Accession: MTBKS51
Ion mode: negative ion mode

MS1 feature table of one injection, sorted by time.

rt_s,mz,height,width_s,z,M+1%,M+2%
658,405.271,1.6e1,4,-,-,-
658,136.876,4.1e0,3,-,-,-
659,160.844,2.6e1,15,-,-,-
659,172.835,1.6e1,8,-,-,-
659,437.961,6.1e0,4,-,-,-
659,387.807,4.1e0,3,-,-,-
660,200.854,5.8e0,4,-,-,-
661,100.931,3.0e1,9,-,-,-
661,173.874,1.3e1,6,-,-,-
662,170.828,1.5e1,7,-,-,-
662,339.204,9.0e0,3,-,-,-
663,485.283,1.4e1,4,-,-,-
663,188.855,1.1e1,8,-,-,-
663,134.988,9.1e0,3,-,-,-
663,274.785,3.0e0,5,-,-,-
663,207.835,1.2e1,6,-,-,-
663,141.868,1.1e1,6,-,-,-
663,353.215,3.0e0,4,-,-,-
664,405.267,1.3e1,4,-,-,-
664,437.940,1.2e1,4,-,-,-
664,153.874,9.1e0,6,-,-,-
664,159.873,8.1e0,5,-,-,-
665,174.885,9.7e0,3,-,-,-
665,168.839,9.1e0,5,-,-,-
665,151.882,5.1e0,5,-,-,-
665,195.815,2.2e1,5,-,-,-
665,161.860,1.8e1,6,-,-,-
665,163.864,7.1e0,9,-,-,-
666,134.893,2.6e1,10,-,-,-
666,135.902,9.1e0,5,-,-,-
666,143.867,9.1e0,7,-,-,-
666,151.874,6.1e0,7,-,-,-
667,127.873,2.0e1,4,-,-,-
667,197.809,2.4e1,2,-,-,-
667,162.840,2.1e1,4,-,-,-
667,163.846,8.1e0,4,-,-,-
668,100.935,2.8e1,8,-,-,-
668,405.262,1.6e1,3,-,-,-
668,164.839,8.3e0,5,-,-,-
668,205.839,7.1e0,5,-,-,-
